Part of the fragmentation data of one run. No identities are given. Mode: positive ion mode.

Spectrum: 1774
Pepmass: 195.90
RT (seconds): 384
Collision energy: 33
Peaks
163.89(999)
181.83(36)

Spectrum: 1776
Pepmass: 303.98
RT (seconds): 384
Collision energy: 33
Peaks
286.89(999)
199.18(217)
270.89(39)
271.89(32)

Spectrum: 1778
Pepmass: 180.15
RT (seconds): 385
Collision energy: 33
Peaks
134.04(999)
133.07(961)
163.03(903)
134.98(231)
161.91(164)
132.06(142)
148.08(104)
160.88(100)
151.15(67)
152.06(34)

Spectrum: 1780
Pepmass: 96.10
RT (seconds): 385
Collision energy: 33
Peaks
94.85(999)
95.88(985)

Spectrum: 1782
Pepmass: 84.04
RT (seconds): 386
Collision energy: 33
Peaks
83.96(999)

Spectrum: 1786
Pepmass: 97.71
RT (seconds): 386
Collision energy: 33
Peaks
97.93(999)
54.98(14)
68.99(7)

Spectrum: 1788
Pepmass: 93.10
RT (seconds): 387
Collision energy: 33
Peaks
92.87(999)
60.87(55)
74.87(22)

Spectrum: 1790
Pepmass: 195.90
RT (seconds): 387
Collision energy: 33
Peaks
163.83(999)
181.77(46)

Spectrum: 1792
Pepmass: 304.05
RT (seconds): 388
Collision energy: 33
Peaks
286.85(999)
199.09(198)

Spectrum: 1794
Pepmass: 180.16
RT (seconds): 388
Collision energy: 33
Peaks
163.07(999)
134.10(970)
133.09(767)
135.03(241)
162.18(174)
131.99(112)
161.15(90)
151.09(57)
148.01(55)
152.04(40)
146.99(36)

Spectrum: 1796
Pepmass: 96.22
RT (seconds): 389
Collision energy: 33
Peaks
95.90(999)
94.94(923)

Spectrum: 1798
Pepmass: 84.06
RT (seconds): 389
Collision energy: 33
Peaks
83.80(999)
82.77(18)

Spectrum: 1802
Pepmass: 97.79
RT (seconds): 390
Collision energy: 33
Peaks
97.93(999)
68.92(9)

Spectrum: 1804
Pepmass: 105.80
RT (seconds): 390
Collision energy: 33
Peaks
105.95(999)
87.86(129)
88.93(112)
72.83(87)
86.86(59)
59.88(32)
77.02(22)
58.93(18)
75.93(15)

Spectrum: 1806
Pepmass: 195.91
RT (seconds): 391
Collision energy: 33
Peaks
163.92(999)
181.92(33)

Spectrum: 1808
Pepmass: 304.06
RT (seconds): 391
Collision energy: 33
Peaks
286.83(999)
199.02(195)
285.65(34)

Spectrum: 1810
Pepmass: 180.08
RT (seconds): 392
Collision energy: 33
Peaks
163.00(999)
134.05(624)
133.01(619)
162.11(176)
135.12(171)
132.13(127)
161.05(76)
150.95(57)
146.87(41)
147.87(37)
152.13(31)

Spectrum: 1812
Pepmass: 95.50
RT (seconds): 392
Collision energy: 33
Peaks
94.92(999)
95.96(773)

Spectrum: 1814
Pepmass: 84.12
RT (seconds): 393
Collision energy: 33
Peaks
83.92(999)
83.06(23)

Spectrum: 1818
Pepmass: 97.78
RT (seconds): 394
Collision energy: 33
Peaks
97.95(999)
69.05(20)
54.90(11)

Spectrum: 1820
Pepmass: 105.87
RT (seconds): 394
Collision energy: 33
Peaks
105.87(999)
87.84(132)
88.93(109)
72.90(75)
86.89(55)
59.89(23)
57.90(15)
74.89(13)
73.94(11)
77.92(11)

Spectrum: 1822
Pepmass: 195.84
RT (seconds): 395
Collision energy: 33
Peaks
163.93(999)
181.64(45)

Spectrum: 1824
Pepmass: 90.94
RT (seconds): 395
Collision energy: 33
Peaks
90.88(999)
72.91(32)

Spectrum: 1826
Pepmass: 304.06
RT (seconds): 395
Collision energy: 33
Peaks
286.77(999)
199.09(202)

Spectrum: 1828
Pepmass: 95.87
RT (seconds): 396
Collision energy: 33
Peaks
94.91(999)
95.88(844)

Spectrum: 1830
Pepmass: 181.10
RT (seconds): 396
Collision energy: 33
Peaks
134.06(999)
133.03(651)
163.06(256)
135.08(211)
148.85(100)
162.05(68)
132.21(42)
164.12(33)

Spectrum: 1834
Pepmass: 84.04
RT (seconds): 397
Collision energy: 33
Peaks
83.94(999)
83.11(38)

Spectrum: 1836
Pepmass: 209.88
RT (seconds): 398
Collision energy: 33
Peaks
177.86(999)
193.02(75)
163.93(63)
195.83(42)
191.99(35)
190.99(32)
134.01(32)

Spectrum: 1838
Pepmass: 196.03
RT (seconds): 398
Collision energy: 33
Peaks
163.89(999)
181.65(45)

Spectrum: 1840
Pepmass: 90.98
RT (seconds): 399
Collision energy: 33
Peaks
90.89(999)
72.95(27)

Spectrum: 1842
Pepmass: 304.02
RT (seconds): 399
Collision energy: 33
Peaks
286.83(999)
199.11(201)

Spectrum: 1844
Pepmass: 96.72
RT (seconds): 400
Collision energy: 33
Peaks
96.82(999)
68.85(10)
54.92(5)

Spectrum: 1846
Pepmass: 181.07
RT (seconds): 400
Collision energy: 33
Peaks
134.02(999)
132.96(633)
162.98(287)
135.05(219)
148.83(157)
162.05(58)
164.04(31)
131.97(31)

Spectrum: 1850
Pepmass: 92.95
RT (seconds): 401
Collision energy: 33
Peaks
92.94(999)
74.94(202)
60.93(85)
56.91(13)

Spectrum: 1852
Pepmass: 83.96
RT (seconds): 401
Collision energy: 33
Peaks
83.97(999)

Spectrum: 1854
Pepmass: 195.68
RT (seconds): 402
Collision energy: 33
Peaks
164.06(999)
163.10(107)
181.78(48)

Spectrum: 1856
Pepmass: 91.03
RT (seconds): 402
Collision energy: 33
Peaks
90.88(999)
62.07(26)

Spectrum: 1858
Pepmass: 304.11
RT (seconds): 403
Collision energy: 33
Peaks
286.70(999)
198.98(174)

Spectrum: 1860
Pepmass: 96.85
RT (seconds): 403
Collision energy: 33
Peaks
97.00(999)
69.01(9)
78.92(8)

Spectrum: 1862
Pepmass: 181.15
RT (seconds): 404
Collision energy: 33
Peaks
134.03(999)
132.98(601)
135.06(289)
163.00(284)
148.94(197)
162.03(58)
164.13(44)
132.00(31)

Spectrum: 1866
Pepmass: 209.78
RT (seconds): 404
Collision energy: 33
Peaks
177.77(999)
195.80(70)
164.00(57)
193.10(51)
134.04(31)
192.04(31)

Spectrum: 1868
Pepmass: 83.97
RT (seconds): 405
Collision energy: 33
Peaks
83.85(999)
83.07(36)

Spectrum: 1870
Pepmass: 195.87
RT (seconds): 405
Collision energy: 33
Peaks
163.94(999)
163.09(103)
181.67(49)
178.05(31)

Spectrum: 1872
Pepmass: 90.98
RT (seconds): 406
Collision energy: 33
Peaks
91.00(999)
61.92(38)

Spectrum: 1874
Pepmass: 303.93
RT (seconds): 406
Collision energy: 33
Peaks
287.00(999)
286.40(358)
199.04(261)

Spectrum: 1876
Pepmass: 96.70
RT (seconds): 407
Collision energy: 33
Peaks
97.03(999)
68.96(8)

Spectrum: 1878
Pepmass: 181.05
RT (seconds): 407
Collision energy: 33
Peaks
134.05(999)
133.10(661)
163.02(391)
135.17(222)
148.94(172)
162.02(58)
164.11(45)
132.20(39)

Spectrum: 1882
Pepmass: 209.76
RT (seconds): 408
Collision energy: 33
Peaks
177.86(999)
193.01(59)
163.91(59)
195.63(55)
134.06(31)

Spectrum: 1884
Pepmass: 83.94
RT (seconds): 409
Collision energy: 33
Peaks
83.79(999)
82.94(31)

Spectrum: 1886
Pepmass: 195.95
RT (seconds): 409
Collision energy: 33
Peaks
163.91(999)
163.19(158)
181.88(40)
177.09(38)
178.03(37)

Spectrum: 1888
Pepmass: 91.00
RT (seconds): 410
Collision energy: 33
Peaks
90.91(999)
73.90(36)
61.97(33)
72.99(27)

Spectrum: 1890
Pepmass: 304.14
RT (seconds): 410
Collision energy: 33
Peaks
286.93(999)
199.02(203)
286.18(130)

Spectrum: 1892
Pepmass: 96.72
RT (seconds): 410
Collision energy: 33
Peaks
96.93(999)
78.86(17)
68.95(9)
54.97(5)

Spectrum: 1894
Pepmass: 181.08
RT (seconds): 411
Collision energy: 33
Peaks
133.99(999)
132.95(623)
162.93(370)
135.01(269)
148.96(162)
132.30(72)
161.92(70)
164.01(52)

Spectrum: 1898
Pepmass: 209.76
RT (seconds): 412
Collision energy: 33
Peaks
177.91(999)
163.91(67)
192.88(62)
195.61(54)
191.01(44)
135.04(41)
134.07(35)

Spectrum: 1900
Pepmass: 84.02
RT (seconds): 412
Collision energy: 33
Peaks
83.89(999)

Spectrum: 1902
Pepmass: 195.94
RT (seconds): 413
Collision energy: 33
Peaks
163.94(999)
163.06(216)
177.95(87)
181.62(64)
178.96(59)
177.01(56)

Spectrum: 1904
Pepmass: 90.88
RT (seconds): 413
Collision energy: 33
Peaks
89.96(999)
90.93(155)

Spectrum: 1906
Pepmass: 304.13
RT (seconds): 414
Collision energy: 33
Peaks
286.83(999)
198.99(175)
285.91(51)

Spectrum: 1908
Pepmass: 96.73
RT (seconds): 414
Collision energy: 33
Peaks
96.89(999)
78.89(13)

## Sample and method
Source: Nicotiana tabacum
Material: leaf
Strain: White Burley
Method: LC-MS positive ion mode, Thermo LTQ
Data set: M-CMV infected Nicotiana tabacum
